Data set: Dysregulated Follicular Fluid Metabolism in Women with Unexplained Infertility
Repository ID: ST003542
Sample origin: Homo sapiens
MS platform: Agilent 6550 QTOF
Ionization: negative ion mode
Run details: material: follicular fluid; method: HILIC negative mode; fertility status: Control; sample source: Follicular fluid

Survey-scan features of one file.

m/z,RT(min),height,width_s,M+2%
317.097,19.44,4.9e2,9,-
249.846,19.44,3.5e2,10,-
361.009,19.46,9.7e2,78,-
283.263,19.46,5.6e2,35,-
138.917,19.47,5.5e2,12,-
188.861,19.47,5.4e2,25,-
136.916,19.47,5.0e2,20,-
267.075,19.47,4.0e2,31,-
170.945,19.49,1.1e3,14,-
220.845,19.49,7.3e2,12,-
265.850,19.49,6.9e2,18,-
152.976,19.49,5.4e2,25,-
256.769,19.49,4.8e2,24,-
310.882,19.49,4.7e2,12,-
267.845,19.49,4.5e2,6,-
208.934,19.49,4.2e2,8,-
263.845,19.49,3.7e2,9,-
126.904,19.49,3.3e2,10,-
185.874,19.51,4.4e2,8,-
363.008,19.52,6.7e2,88,-
313.079,19.52,5.1e2,63,-
225.897,19.52,4.7e2,45,-
142.065,19.54,1.0e3,33,-
111.007,19.54,3.3e2,6,-
182.957,19.56,5.8e2,11,-
412.952,19.56,4.6e2,9,-
198.902,19.59,6.1e2,16,-
140.917,19.59,5.2e2,84,-
239.902,19.59,2.6e2,10,-
204.085,19.62,1.0e3,54,-
202.106,19.62,6.1e2,53,-
345.000,19.65,4.6e2,6,-
203.840,19.65,4.3e2,9,-
181.838,19.67,7.8e2,175,-
134.987,19.67,3.9e2,8,-
138.870,19.69,3.8e2,8,-
366.056,19.69,3.8e2,17,-
150.888,19.70,4.8e2,23,-
319.017,19.70,4.6e2,15,-
127.002,19.70,3.7e2,18,-
181.896,19.72,8.5e2,66,-
208.867,19.72,7.7e2,33,-
138.919,19.72,4.7e2,4,-
239.903,19.72,4.0e2,10,-
422.982,19.72,2.9e2,10,-
165.839,19.74,9.5e2,60,-
306.050,19.74,7.2e2,8,-
229.873,19.74,7.1e2,69,-
283.064,19.74,4.2e2,9,-
117.050,19.74,3.8e2,22,-
418.605,19.75,4.4e2,25,-
163.002,19.75,4.4e2,34,-
206.869,19.79,9.5e2,65,-
304.051,19.82,9.2e2,9,-
265.847,19.84,6.8e2,27,-
358.988,19.84,3.7e2,16,-
123.877,19.84,3.4e2,5,-
155.867,19.84,3.1e2,12,-
156.925,19.85,1.0e3,45,-
196.909,19.85,9.6e2,52,-
146.964,19.85,5.5e2,16,-
217.852,19.87,8.1e2,13,-
314.880,19.87,5.5e2,11,-
208.934,19.87,4.8e2,13,-
416.994,19.87,4.3e2,59,-
137.024,19.87,4.1e2,18,-
136.865,19.89,8.7e2,15,-
198.907,19.89,7.3e2,16,-
310.881,19.89,4.3e2,9,-
416.609,19.89,4.1e2,18,-
207.932,19.90,8.5e2,20,-
158.892,19.90,6.6e2,20,-
319.022,19.90,4.4e2,26,-
182.954,19.90,3.5e2,6,-
264.781,19.90,2.8e2,6,-
182.929,19.92,3.9e2,17,-
132.884,19.94,6.9e2,17,-
140.918,19.94,6.0e2,66,-
256.824,19.94,4.4e2,16,-
180.973,19.95,1.0e3,163,-
136.862,19.95,1.0e3,32,-
225.899,19.95,3.7e2,13,-
174.040,19.95,3.5e2,10,-
247.041,19.99,9.9e2,36,-
152.978,19.99,5.8e2,35,-
156.956,19.99,5.0e2,10,-
228.959,19.99,4.3e2,38,-
188.860,20.02,6.4e2,31,-
171.020,20.02,4.4e2,25,-
143.866,20.04,7.3e2,18,-
313.879,20.04,4.7e2,24,-
130.964,20.04,3.4e2,14,-
122.025,20.05,3.1e2,9,-
225.895,20.07,5.6e2,27,-
187.872,20.09,7.3e2,87,-
283.263,20.09,5.9e2,38,-
306.052,20.09,4.6e2,17,-
121.029,20.09,4.4e2,24,-
417.643,20.10,1.0e3,120,-
168.946,20.10,7.0e2,8,-
